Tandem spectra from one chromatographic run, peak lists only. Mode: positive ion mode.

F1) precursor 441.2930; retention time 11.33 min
Product m/z, abundance
67.0594, 0.169
69.0779, 0.121
71.0868, 0.215
81.0757, 0.447
85.1004, 0.110
95.0842, 0.127
95.0923, 0.132
96.0915, 0.084
99.1247, 0.107
101.0600, 0.390
101.0658, 0.270
109.0981, 0.128
109.1035, 0.182
109.1124, 0.141
111.0434, 1.000
111.0514, 0.736
112.0493, 0.180
123.1129, 0.115
123.1229, 0.309
129.0488, 0.263
129.0616, 0.180
139.1528, 0.101
157.0923, 0.138
194.0545, 0.152
217.1313, 0.247
223.1445, 0.082
314.2763, 0.124
424.4399, 0.115

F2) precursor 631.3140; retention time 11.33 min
Product m/z, abundance
59.0443, 0.424
97.0679, 0.407
117.0896, 0.661
191.0298, 0.458
210.0683, 0.542
214.1570, 0.407
219.1130, 0.424
226.1048, 0.542
242.1770, 0.508
281.0376, 0.356
324.1099, 0.356
344.1609, 0.356
354.2178, 0.407
354.2994, 0.492
404.2790, 0.356
432.8433, 0.390
445.2749, 0.712
472.3752, 0.492
485.2902, 0.712
486.2970, 0.576
501.2516, 0.373
542.2778, 0.356
547.2035, 1.000
563.2330, 0.407
563.8787, 0.407
573.3293, 0.746
590.4147, 0.559
609.3564, 0.373

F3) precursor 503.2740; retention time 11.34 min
Product m/z, abundance
129.0268, 0.108
133.0866, 0.191
137.0193, 0.144
148.9357, 0.098
172.1255, 0.144
173.0125, 0.212
173.0211, 0.463
191.0270, 1.000
191.0460, 0.232
192.0355, 0.129
197.1116, 0.108
199.0920, 0.113
247.0457, 0.108
247.0582, 0.187
299.2064, 0.113
301.2066, 0.219
301.2199, 0.216
313.2741, 0.350
353.2655, 0.103
375.2314, 0.103
375.2416, 0.311
376.2516, 0.252
381.1653, 0.129
463.2845, 0.108
464.5190, 0.129
467.3099, 0.139
469.3501, 0.211
485.2061, 0.103

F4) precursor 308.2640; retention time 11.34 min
Product m/z, abundance
67.0576, 0.221
69.0700, 0.432
81.0718, 0.537
89.9689, 0.441
95.0895, 1.000
97.0652, 0.173
97.0731, 0.261
100.0752, 0.134
107.0904, 0.139
109.1037, 0.230
111.0823, 0.221
114.0976, 0.192
119.0915, 0.158
121.1038, 0.202
128.1147, 0.221
133.1084, 0.187
135.1181, 0.486
137.0967, 0.297
150.1438, 0.173
151.1536, 0.139
175.0068, 0.134
175.1532, 0.331
179.1874, 0.130
194.1038, 0.178
209.1123, 0.149
209.1269, 0.139
228.0569, 0.158
239.1044, 0.269

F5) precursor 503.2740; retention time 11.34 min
Product m/z, abundance
137.0162, 0.410
137.0239, 0.217
154.0816, 0.329
173.0197, 0.419
174.0211, 0.193
191.0207, 0.426
191.0285, 0.365
191.0417, 1.000
243.1740, 0.233
245.1927, 0.273
247.0610, 0.511
265.0618, 0.329
265.0889, 0.353
273.1876, 0.217
276.1540, 0.201
295.1698, 0.233
301.2244, 0.249
313.2631, 0.506
314.2543, 0.233
322.2489, 0.345
331.2069, 0.193
341.9903, 0.538
375.2444, 0.249
376.3304, 0.289
395.3005, 0.257
440.2826, 0.185
463.2947, 0.185
475.7768, 0.265

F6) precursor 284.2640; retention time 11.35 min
Product m/z, abundance
88.0793, 0.163
102.0957, 0.080
149.1069, 0.048
172.1702, 0.216
172.1817, 0.041
214.0687, 0.050
228.2342, 1.000
228.2489, 0.157
229.2360, 0.201

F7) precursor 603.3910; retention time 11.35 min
Product m/z, abundance
131.0703, 0.033
137.0184, 0.031
160.1075, 0.049
193.0952, 0.040
214.1087, 0.049
227.1286, 0.058
331.1502, 0.042
332.1586, 0.046
354.1921, 0.058
395.2359, 0.037
415.2275, 0.094
431.2739, 0.052
433.2498, 0.079
441.3185, 0.054
481.2644, 0.049
484.3737, 0.030
505.3560, 1.000
506.3530, 0.315
512.8348, 0.051
525.8630, 0.033
535.3029, 0.031
560.4248, 0.030

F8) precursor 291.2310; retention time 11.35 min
Product m/z, abundance
95.0894, 1.000
105.0682, 0.201
123.0818, 0.223
133.0989, 0.178
151.1494, 0.193
161.1346, 0.178
165.0666, 0.201
166.0885, 0.178
187.1534, 0.193
191.0377, 0.327
206.1179, 0.223
207.0900, 0.320
208.1211, 0.193
209.1243, 0.201
220.1075, 0.751
221.1211, 0.639
221.1342, 0.424
231.0404, 0.245
235.1394, 0.870
235.2423, 0.230
236.1468, 0.431
248.1532, 0.201
262.1301, 0.186
263.0583, 0.208
268.8708, 0.178
276.1652, 0.268
276.1754, 0.439
277.1217, 0.201

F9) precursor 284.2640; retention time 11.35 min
Product m/z, abundance
71.0809, 0.036
130.1301, 0.042
135.1245, 0.049
147.0856, 0.055
153.0741, 0.040
172.1133, 0.032
172.1716, 0.230
172.1858, 0.033
183.1203, 0.040
190.0740, 0.042
228.2332, 1.000
229.2410, 0.039

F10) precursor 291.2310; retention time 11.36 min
Product m/z, abundance
67.0583, 0.223
81.0706, 0.760
81.0754, 0.240
95.0848, 0.162
107.0754, 0.162
119.0833, 0.182
121.1016, 0.358
129.0225, 0.169
133.1026, 0.169
144.0942, 0.196
146.0909, 0.169
147.1107, 0.209
165.0692, 0.182
173.0211, 0.176
191.7889, 0.162
201.0207, 0.236
207.1148, 0.331
208.1167, 0.561
209.1171, 0.338
221.1256, 1.000
222.1266, 0.257
235.1411, 0.412
248.1441, 0.182
248.1734, 0.250
249.1430, 0.163
249.1549, 0.914
263.1779, 0.162
275.1619, 0.385

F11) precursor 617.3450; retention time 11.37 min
Product m/z, abundance
97.1019, 0.031
165.0968, 0.040
239.2388, 0.067
299.2120, 0.038
374.3084, 0.034
455.3360, 0.034
474.3385, 0.067
475.3324, 0.159
475.3476, 0.083
476.3411, 1.000
477.3457, 0.175

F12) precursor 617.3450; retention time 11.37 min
Product m/z, abundance
101.0576, 0.046
418.9101, 0.034
455.3514, 0.044
475.3270, 0.059
475.3434, 0.067
476.3412, 1.000
477.3334, 0.155
477.3587, 0.159
505.3489, 0.037
581.4171, 0.093

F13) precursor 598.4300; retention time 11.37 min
Product m/z, abundance
87.0468, 0.235
89.0629, 0.188
103.0343, 0.391
103.0432, 1.000
103.0726, 0.132
111.1172, 0.207
111.1261, 0.155
133.0885, 0.545
169.1377, 0.221
205.1090, 0.127
219.1252, 0.216
229.0606, 0.118
234.1741, 0.254
235.1196, 0.179
235.1612, 0.118
285.2778, 0.249
285.2880, 0.132
313.0503, 0.136
339.1976, 0.118
365.2489, 0.197
389.1822, 0.319
417.2382, 0.141
487.3443, 0.179
541.2606, 0.183
543.2058, 0.174
563.4241, 0.305
569.3966, 0.132
581.4380, 0.155

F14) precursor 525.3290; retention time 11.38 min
Product m/z, abundance
89.0600, 0.617
107.0809, 0.187
115.0753, 0.365
117.0992, 0.495
133.0827, 0.374
133.0921, 0.318
152.1075, 0.411
157.1190, 0.234
199.0071, 0.308
201.9291, 0.224
219.1850, 0.224
256.2619, 1.000
256.2766, 0.206
287.1648, 0.280
297.2775, 0.337
297.2953, 0.234
299.2588, 0.215
326.2312, 0.252
327.2008, 0.234
363.1408, 0.196
466.3265, 0.196
480.3509, 0.365
484.3041, 0.318
484.3761, 0.252
485.2371, 0.280
489.2719, 0.196
505.3612, 0.262
521.7888, 0.262

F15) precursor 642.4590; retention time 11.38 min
Product m/z, abundance
89.0583, 0.479
89.0633, 0.221
103.0340, 0.703
103.0391, 0.859
111.1183, 0.276
122.0637, 0.219
133.0883, 0.619
134.0952, 0.543
135.0818, 0.553
147.0465, 0.248
147.1065, 0.495
177.1155, 0.534
179.1173, 0.305
191.0914, 0.543
192.0922, 0.314
200.1730, 0.324
221.1379, 0.381
235.1164, 0.229
266.1769, 0.534
267.1768, 0.238
297.2014, 1.000
329.3074, 0.267
345.1813, 0.314
359.2653, 0.276
589.8240, 0.534
595.8021, 0.238
597.3304, 0.295
638.8070, 0.324

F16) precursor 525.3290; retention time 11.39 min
Product m/z, abundance
55.0534, 0.293
133.0834, 0.733
152.1089, 0.933
156.1036, 0.307
195.0640, 0.413
204.9929, 0.320
211.1175, 0.747
233.1528, 1.000
256.2755, 0.533
260.0608, 0.293
283.0006, 0.293
297.2802, 0.693
318.2688, 0.320
326.2361, 0.320
368.0345, 0.320
372.7583, 0.360
378.1388, 0.333
402.2149, 0.400
409.3127, 0.320
411.2513, 0.293
416.3276, 0.307
437.2900, 0.363
470.0822, 0.280
474.9692, 0.320
484.4135, 0.546
485.2074, 0.280
509.3949, 0.320
515.4373, 0.280

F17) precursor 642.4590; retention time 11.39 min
Product m/z, abundance
103.0366, 0.319
103.0475, 0.471
131.0707, 0.286
133.0851, 0.408
133.0931, 0.202
161.1205, 0.311
175.0983, 0.202
186.1343, 0.353
197.2270, 0.345
207.1207, 0.277
235.1230, 1.000
239.1598, 0.260
249.1586, 0.462
301.0802, 0.202
329.3101, 0.370
339.2141, 0.328
340.2131, 0.404
362.3195, 0.219
385.2386, 0.294
393.2502, 0.294
423.2097, 0.227
429.2202, 0.319
443.1370, 0.210
473.1813, 0.202
484.3644, 0.420
576.3769, 0.336
626.4518, 0.429
633.4164, 0.227

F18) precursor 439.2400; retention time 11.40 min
Product m/z, abundance
174.9956, 0.040
207.0613, 0.066
211.0457, 0.046
225.0805, 0.072
253.0658, 0.036
281.1344, 0.106
281.1471, 0.064
327.1427, 1.000
328.1508, 0.074
399.1717, 0.031
399.1945, 0.032
399.2995, 0.033

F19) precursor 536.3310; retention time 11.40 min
Product m/z, abundance
71.0878, 0.268
81.0329, 0.250
99.0842, 0.286
103.0740, 0.304
109.0679, 0.402
117.0909, 0.456
196.0390, 0.214
222.1558, 0.205
233.1746, 0.232
238.0731, 0.188
259.1764, 0.366
275.1613, 0.277
277.1124, 0.196
298.3566, 0.223
337.0033, 0.214
347.2424, 0.241
390.1800, 0.205
414.8233, 0.390
430.4006, 0.188
432.5216, 0.250
448.7721, 0.438
454.4229, 0.268
455.3417, 0.581
483.4445, 0.348
495.2608, 1.000
495.3170, 0.321
496.6794, 0.321

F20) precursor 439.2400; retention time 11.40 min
Product m/z, abundance
181.0829, 0.034
271.0849, 0.037
281.1376, 0.135
327.1419, 1.000
328.1470, 0.095
383.2118, 0.031

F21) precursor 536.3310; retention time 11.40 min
Product m/z, abundance
99.0811, 0.213
101.0603, 0.214
175.1335, 0.446
190.1274, 0.204
223.1408, 0.204
239.2476, 0.398
254.0691, 0.349
315.2506, 0.359
316.9145, 0.243
320.1714, 0.233
327.2686, 0.233
333.2492, 0.243
371.2481, 0.214
383.2927, 0.320
393.2170, 0.340
402.7613, 0.340
431.2064, 0.446
433.2744, 0.223
467.3006, 0.223
493.2918, 0.194
494.3173, 0.204
495.2714, 0.476
495.3140, 1.000

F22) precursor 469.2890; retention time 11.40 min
Product m/z, abundance
93.0670, 0.396
97.0645, 0.434
111.0838, 0.598
125.1047, 0.396
143.0883, 0.434
154.0953, 0.509
157.0867, 0.434
171.1008, 0.415
181.0927, 0.924
211.1018, 0.472
220.1325, 0.547
220.9426, 1.000
244.0684, 0.509
251.1122, 0.509
255.2335, 0.509
269.0348, 0.528
270.1860, 0.453
276.0699, 0.755
301.3078, 0.490
307.7122, 0.566
342.2225, 0.905
387.2233, 0.509
393.3584, 0.604
397.1574, 0.679
428.3471, 0.547
429.1492, 0.472
433.3848, 0.415
452.3584, 0.472

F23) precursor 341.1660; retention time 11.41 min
Product m/z, abundance
83.0842, 0.045
151.0819, 0.072
151.1159, 0.065
162.1261, 0.047
186.1090, 0.047
200.9335, 0.081
210.0460, 0.065
211.0614, 0.047
212.0679, 0.112
212.0796, 0.076
225.0786, 0.052
226.0778, 0.146
226.1517, 0.056
239.0874, 0.049
239.0966, 0.049
240.1000, 0.152
256.1465, 0.056
261.8948, 0.076
270.2233, 0.083
277.7675, 0.072
295.0476, 0.047
295.1554, 0.101
301.0714, 0.248
301.0818, 0.109
301.1092, 0.063
324.1976, 1.000
324.3216, 0.054
325.1960, 0.083

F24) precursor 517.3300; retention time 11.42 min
Product m/z, abundance
91.9028, 0.328
117.0676, 0.672
161.8145, 0.312
178.0937, 0.459
191.0228, 0.295
224.1813, 0.508
254.1362, 0.361
259.0180, 0.557
285.2525, 0.344
308.1354, 0.443
318.1994, 0.377
359.2781, 0.344
362.8384, 0.328
393.3307, 0.312
414.3124, 0.344
431.1611, 0.459
431.2951, 0.443
435.2357, 0.312
450.3134, 0.443
456.3424, 0.557
457.3264, 0.344
458.2924, 0.312
459.2621, 0.361
462.2960, 0.935
469.2758, 0.410
471.3699, 0.393
477.2956, 1.000
490.2234, 1.000

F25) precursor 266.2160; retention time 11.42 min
Product m/z, abundance
57.0707, 0.091
67.0574, 0.127
68.0475, 0.078
81.0732, 0.100
84.0818, 1.000
85.0831, 0.047
95.0847, 0.054
98.9875, 0.417
109.1028, 0.110
122.0616, 0.060
125.1321, 0.045
127.9962, 0.039
131.0840, 0.039
136.1248, 0.073
143.0254, 0.043
156.8948, 0.047
175.1443, 0.045
206.0918, 0.047
207.0253, 0.054
207.1186, 0.047
209.1258, 0.045
225.0579, 0.047
249.1712, 0.043
252.1269, 0.045

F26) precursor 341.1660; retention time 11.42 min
Product m/z, abundance
121.1058, 0.304
191.0350, 0.148
193.1083, 0.224
197.0483, 0.208
202.0946, 0.240
203.1120, 0.197
211.0638, 0.137
212.0714, 0.871
213.0714, 0.142
225.0742, 1.000
227.0905, 0.137
233.1523, 0.158
236.0767, 0.142
239.0928, 0.219
240.1131, 0.153
241.1705, 0.137
268.1591, 0.180
281.1338, 0.153
295.1593, 0.244
298.2603, 0.186
301.0731, 0.437
301.0942, 0.344
313.2746, 0.142
314.2217, 0.153
324.1826, 0.854
324.1965, 0.818
324.2115, 0.268
325.1895, 0.246

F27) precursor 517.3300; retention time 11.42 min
Product m/z, abundance
100.1144, 0.919
105.0683, 0.371
135.0856, 0.323
151.0442, 0.323
206.0542, 0.339
233.0790, 0.339
237.0093, 0.339
238.1389, 0.452
254.8227, 0.403
259.1122, 0.387
276.1359, 0.871
297.1470, 0.468
299.0793, 0.419
303.1244, 0.339
304.0755, 0.806
317.3245, 0.355
319.1659, 0.419
356.8318, 0.387
389.2484, 0.419
392.1118, 0.564
405.3498, 0.484
433.1922, 0.339
482.2818, 0.403
488.3437, 0.629
496.8074, 0.339
499.2668, 0.371
500.3223, 1.000
500.4665, 0.387

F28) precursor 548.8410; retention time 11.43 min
Product m/z, abundance
119.0826, 0.475
125.0620, 0.800
179.1700, 0.450
185.0935, 0.500
205.1350, 0.475
221.1343, 0.525
254.1001, 0.500
275.2788, 0.475
301.1560, 1.000
309.1119, 0.475
333.1970, 0.725
350.2558, 0.575
356.3909, 0.475
374.3476, 0.600
379.2349, 0.600
400.2918, 0.475
450.0025, 0.875
457.4138, 0.650
460.3489, 0.475
463.2773, 0.575
466.3369, 0.525
484.4337, 0.625
490.5056, 0.575
509.3025, 0.500
513.3868, 0.500

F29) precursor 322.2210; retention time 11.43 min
Product m/z, abundance
81.0672, 0.251
107.0834, 0.177
109.1011, 0.428
123.0834, 0.288
176.9622, 0.186
183.1298, 0.195
185.1245, 0.353
201.1323, 0.251
207.1761, 0.279
219.1288, 0.195
221.1302, 0.214
222.1338, 0.186
226.1546, 0.205
236.1642, 0.465
237.1605, 0.251
240.0913, 0.251
240.2364, 0.656
253.1835, 0.353
265.0192, 0.214
270.0373, 0.186
279.2026, 0.186
281.0577, 0.670
281.0985, 0.437
282.0528, 0.186
283.2604, 0.186
290.1946, 0.474
297.1664, 0.437
322.2183, 1.000

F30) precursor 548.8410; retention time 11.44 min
Product m/z, abundance
101.0574, 0.357
120.0922, 0.314
128.0699, 0.314
133.0907, 0.400
148.0798, 0.343
167.1497, 0.300
176.0967, 0.357
215.1242, 0.343
225.2426, 0.886
246.1573, 0.571
279.1229, 0.343
283.2061, 0.900
313.1367, 0.314
378.2521, 0.386
379.9869, 0.400
389.1768, 0.500
406.3483, 0.671
412.8101, 0.371
415.3378, 0.471
427.4971, 0.429
459.3288, 0.343
492.2232, 1.000
504.3430, 0.529
518.4114, 0.371
519.2723, 0.371
530.4203, 0.314
532.3477, 0.386
534.6741, 0.471

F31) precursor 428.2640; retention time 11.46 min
Product m/z, abundance
89.0608, 0.266
109.1010, 0.204
145.0997, 0.491
171.0064, 0.481
189.0175, 0.747
199.1527, 0.204
216.1986, 0.327
219.0303, 0.225
227.0274, 0.225
256.2733, 0.286
271.1955, 0.389
275.2833, 0.215
291.1812, 0.286
300.0362, 0.337
301.1425, 0.440
317.1220, 0.339
317.1395, 1.000
323.2850, 0.348
327.2271, 0.736
364.3694, 0.337
369.1075, 0.245
387.1730, 0.245
387.1883, 0.358
387.2301, 0.276
388.1798, 0.634
399.0949, 0.337
402.2594, 0.266
411.3617, 0.460

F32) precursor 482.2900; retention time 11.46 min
Product m/z, abundance
79.0551, 0.207
81.0675, 0.267
89.0618, 0.215
91.0550, 0.267
97.1003, 0.163
109.1049, 0.274
122.0668, 0.252
123.1228, 0.178
125.0984, 0.392
133.0840, 0.637
135.0783, 0.170
152.1122, 0.178
159.0455, 0.148
171.0974, 0.267
183.1003, 0.178
202.0646, 0.474
211.0735, 0.296
212.1333, 0.148
221.1269, 0.392
233.1519, 0.200
275.1624, 0.215
279.2072, 0.207
283.1797, 0.483
387.2328, 0.193
423.3118, 0.200
425.2851, 1.000
441.2649, 0.504
441.2951, 0.570

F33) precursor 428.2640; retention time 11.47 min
Product m/z, abundance
149.0537, 0.060
153.0901, 0.060
169.1164, 0.109
171.0090, 0.063
175.1122, 0.055
189.0212, 0.104
201.1226, 0.052
215.1436, 0.068
239.1501, 0.068
241.1991, 0.066
256.8272, 0.098
279.8344, 0.161
316.1145, 0.055
317.1381, 1.000
330.1405, 0.071
369.2798, 0.057
386.2739, 0.066
387.1811, 0.077
411.3087, 0.150

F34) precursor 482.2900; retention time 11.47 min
Product m/z, abundance
68.9842, 0.568
82.0718, 0.365
89.0604, 0.591
107.0810, 0.325
123.1255, 0.703
124.1146, 0.825
125.0895, 0.430
125.0986, 0.487
132.9882, 0.325
133.0857, 0.527
133.0960, 0.473
137.1221, 0.338
171.1000, 0.428
173.0611, 1.000
210.1979, 0.446
220.8474, 0.311
266.2081, 0.325
271.1072, 0.446
319.1696, 0.325
379.0297, 0.311
398.2813, 0.500
401.2025, 0.338
419.0495, 0.622
420.7480, 0.635
421.1403, 0.325
425.2809, 0.662
441.2756, 0.568
442.3008, 0.378

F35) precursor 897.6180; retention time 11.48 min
Product m/z, abundance
425.2929, 0.011
554.3849, 0.007
711.4341, 0.006
785.1826, 0.006
819.6169, 0.005
897.6141, 1.000

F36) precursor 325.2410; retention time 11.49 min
Product m/z, abundance
67.0596, 0.276
69.0858, 0.202
81.0708, 0.276
91.0600, 0.448
98.9585, 0.194
116.1040, 0.179
123.0824, 0.172
137.1341, 0.157
148.1234, 0.194
154.0963, 0.179
163.1541, 0.157
171.0987, 0.179
186.0902, 0.149
188.0988, 0.224
188.1070, 0.164
201.0898, 0.157
215.8901, 0.157
227.1526, 0.164
229.1217, 0.157
239.0837, 0.149
255.2124, 0.261
263.1691, 0.299
275.2847, 0.194
276.2770, 0.149
284.2944, 1.000
284.3083, 0.388
285.1072, 0.432
291.1692, 0.217

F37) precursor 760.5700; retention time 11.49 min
Product m/z, abundance
89.0609, 0.200
125.1324, 0.053
127.1513, 0.039
133.0860, 0.492
177.1118, 0.317
177.1192, 0.099
178.1172, 0.044
198.1607, 0.036
203.1687, 0.051
221.1401, 0.081
265.1614, 0.034
265.1698, 0.044
267.1741, 0.035
285.2657, 0.057
285.2822, 0.280
309.2010, 0.078
329.3082, 0.059
330.3037, 0.039
523.4316, 0.037
547.3295, 0.043
547.3463, 0.038
644.8609, 0.088
646.7653, 0.034
743.5251, 0.041
743.5602, 0.288
744.5513, 0.212
744.5875, 0.119
760.5768, 1.000

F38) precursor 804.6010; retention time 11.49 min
Product m/z, abundance
87.0490, 0.041
89.0623, 0.047
117.0903, 0.044
131.0754, 0.053
133.0861, 0.330
133.0933, 0.121
144.0613, 0.034
177.1112, 0.223
178.1153, 0.065
222.1378, 0.034
265.1696, 0.088
285.2788, 0.187
329.3032, 0.058
440.2611, 0.046
440.9385, 0.057
459.2621, 0.041
478.2096, 0.028
487.0443, 0.028
525.3714, 0.034
570.3571, 0.030
591.3209, 0.033
591.3492, 0.095
654.5268, 0.030
703.3720, 0.030
763.4393, 0.030
787.5851, 0.221
788.5772, 0.165
804.6041, 1.000

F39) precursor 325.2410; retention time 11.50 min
Product m/z, abundance
78.0104, 0.175
81.0729, 0.162
88.0763, 0.136
95.0846, 0.246
107.0858, 0.143
109.1016, 0.473
111.1180, 0.168
121.1010, 0.434
125.9630, 0.143
133.1055, 0.136
149.1275, 0.175
151.0785, 0.181
170.9936, 0.156
171.1168, 0.194
174.8613, 0.162
205.1996, 0.259
207.2144, 0.194
214.1289, 0.168
215.8882, 0.149
269.2002, 0.175
280.1647, 0.149
284.1917, 0.149
284.2998, 1.000
284.3158, 0.149
285.0870, 0.168
285.1136, 0.440
297.2329, 0.175
308.2343, 0.253

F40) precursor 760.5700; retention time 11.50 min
Product m/z, abundance
85.1001, 0.062
89.0590, 0.284
89.0664, 0.081
117.0885, 0.086
127.1462, 0.051
131.0751, 0.120
133.0858, 0.915
141.1669, 0.076
175.0950, 0.053
177.1079, 0.132
177.1145, 0.376
221.1322, 0.108
221.1433, 0.061
222.1405, 0.057
265.1652, 0.133
285.2788, 0.294
329.3039, 0.143
329.3214, 0.105
397.2585, 0.113
399.2816, 0.053
547.3344, 0.124
548.3472, 0.078
667.9167, 0.053
743.5437, 0.445
743.5713, 0.451
744.5655, 0.251
760.5588, 0.343
760.5797, 1.000

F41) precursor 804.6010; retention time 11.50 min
Product m/z, abundance
71.0886, 0.049
133.0822, 0.065
133.0895, 0.056
177.1027, 0.048
177.1096, 0.169
203.1309, 0.031
219.1232, 0.068
221.1372, 0.042
265.1740, 0.045
266.1485, 0.035
285.2764, 0.066
285.2868, 0.045
286.2813, 0.051
309.1947, 0.039
310.1893, 0.029
327.2045, 0.034
329.3064, 0.094
329.3188, 0.068
441.2664, 0.039
505.4185, 0.032
593.4583, 0.036
651.2656, 0.033
655.5365, 0.031
675.2188, 0.045
748.0235, 0.032
787.5669, 0.176
787.5992, 0.153
804.6075, 1.000

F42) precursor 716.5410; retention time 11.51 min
Product m/z, abundance
71.0894, 0.106
89.0608, 0.243
117.0933, 0.119
127.1505, 0.079
133.0882, 1.000
134.0974, 0.144
161.1180, 0.073
177.1125, 0.637
197.2295, 0.070
197.2402, 0.158
205.1505, 0.091
241.2498, 0.108
241.2618, 0.129
263.1527, 0.081
265.1646, 0.069
285.2817, 0.276
286.2918, 0.069
309.1890, 0.066
329.3052, 0.177
329.3206, 0.093
503.3142, 0.227
506.0434, 0.064
559.3653, 0.122
611.4951, 0.080
682.6170, 0.066
699.5115, 0.244
699.5368, 0.449
700.5320, 0.252

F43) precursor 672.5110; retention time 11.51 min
Product m/z, abundance
85.1031, 0.097
89.0608, 0.630
97.1044, 0.098
113.0713, 0.072
117.0898, 0.068
133.0861, 1.000
134.0909, 0.037
141.1710, 0.074
175.0937, 0.042
177.1125, 0.596
197.2416, 0.095
221.1427, 0.090
241.2567, 0.075
265.1655, 0.140
285.2808, 0.548
309.2004, 0.050
329.3059, 0.226
373.3315, 0.041
381.0253, 0.037
415.2529, 0.061
437.2306, 0.046
459.2804, 0.130
459.2966, 0.049
598.8843, 0.066
655.4954, 0.365
655.5320, 0.055
656.5033, 0.161
672.5096, 0.080

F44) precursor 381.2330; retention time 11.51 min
Product m/z, abundance
97.0652, 0.225
121.0644, 0.236
123.0404, 0.225
153.0473, 0.270
161.1052, 0.371
173.1373, 0.213
188.0371, 0.270
201.0124, 0.236
207.2114, 0.281
208.9976, 0.213
210.1495, 0.449
211.1501, 0.247
238.0737, 0.225
246.2161, 0.225
254.8708, 0.270
265.1450, 0.449
269.0864, 0.225
276.1315, 0.270
291.2388, 0.236
319.2586, 0.236
323.2007, 0.213
323.2443, 0.348
340.2527, 0.483
340.2927, 0.213
341.9252, 0.213
363.2628, 0.236
364.2990, 0.225
364.3508, 1.000

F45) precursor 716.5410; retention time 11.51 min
Product m/z, abundance
85.1023, 0.130
89.0588, 0.225
89.0657, 0.128
117.0879, 0.143
117.0963, 0.087
133.0867, 0.891
133.0972, 0.227
162.1288, 0.088
175.0920, 0.100
177.1100, 0.412
177.1205, 0.268
195.2227, 0.083
221.1264, 0.078
221.1392, 0.229
239.1591, 0.153
265.1628, 0.199
285.2741, 0.226
285.2851, 0.203
286.2893, 0.121
309.1951, 0.252
327.2031, 0.084
329.3075, 0.227
353.2349, 0.083
397.2397, 0.075
503.3066, 0.139
699.5212, 0.518
700.5356, 0.148
716.5468, 1.000

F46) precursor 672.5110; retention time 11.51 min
Product m/z, abundance
71.0890, 0.043
85.0999, 0.051
89.0583, 0.288
89.0642, 0.142
97.1012, 0.088
99.1182, 0.057
111.1177, 0.086
117.0861, 0.059
117.0930, 0.047
131.0702, 0.052
133.0863, 1.000
134.0986, 0.056
155.1789, 0.058
177.1138, 0.338
197.2266, 0.068
221.1322, 0.067
221.1471, 0.041
241.2576, 0.051
265.1629, 0.039
285.2839, 0.118
309.1931, 0.060
329.3014, 0.081
329.3122, 0.056
459.2740, 0.192
523.4291, 0.040
655.4916, 0.276
655.5115, 0.123
656.5076, 0.107

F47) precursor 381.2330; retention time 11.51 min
Product m/z, abundance
83.0854, 0.349
100.1151, 0.381
109.0632, 0.212
109.0995, 0.360
136.1217, 0.222
151.1129, 0.264
217.1238, 0.296
219.0279, 0.222
223.1607, 0.381
233.1606, 0.317
236.1033, 0.254
254.1933, 0.264
257.1627, 0.233
265.1792, 0.233
293.1435, 0.243
310.3092, 0.487
318.0789, 0.349
331.2130, 0.286
339.2500, 0.254
340.2584, 1.000
340.2719, 0.276
341.2251, 0.476
341.2755, 0.212
342.2713, 0.264
342.2886, 0.349
363.1775, 0.507
364.2135, 0.307
364.3640, 0.497

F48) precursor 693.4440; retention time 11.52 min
Product m/z, abundance
210.9758, 0.600
277.1072, 0.650
401.2350, 0.600
423.0599, 0.600
475.2133, 0.700
517.8755, 0.675
553.5302, 0.775
568.5666, 0.575
616.7228, 1.000
647.9184, 0.650
677.4409, 0.600
684.4365, 0.900

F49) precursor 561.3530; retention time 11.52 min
Product m/z, abundance
254.9612, 0.421
281.2967, 0.506
381.0268, 0.243
402.2057, 0.263
417.2490, 0.394
501.3506, 0.256
525.3464, 1.000
525.8426, 0.368

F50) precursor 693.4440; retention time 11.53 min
Product m/z, abundance
157.1268, 0.795
308.1151, 0.538
313.0770, 0.641
321.2076, 0.744
335.1867, 0.487
352.3233, 0.564
374.2608, 0.487
411.2472, 0.667
411.3288, 0.538
413.2755, 0.616
434.6984, 0.846
464.0772, 0.513
473.1843, 0.769
539.3911, 0.590
547.3256, 0.769
552.4736, 0.538
553.5099, 0.487
563.8402, 0.846
573.1274, 0.718
614.2858, 0.564
615.4797, 0.513
634.4589, 0.538
635.9390, 1.000
640.4000, 0.641
640.7686, 0.974
655.8087, 0.513
658.3983, 0.564
684.3080, 0.590

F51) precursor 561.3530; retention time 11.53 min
Product m/z, abundance
163.1535, 0.519
208.1443, 0.226
235.9544, 0.233
281.2961, 1.000
321.1809, 0.220
481.0061, 0.220
525.3408, 0.419
526.3526, 0.286
526.3843, 0.686
532.3540, 0.240
544.0912, 0.220
552.9063, 0.240

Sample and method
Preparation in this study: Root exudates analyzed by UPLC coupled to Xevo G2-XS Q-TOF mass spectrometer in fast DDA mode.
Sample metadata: run type: pooled QC
Dataset: CoverCrop RootExudates LCMS/MS DDA
Accession: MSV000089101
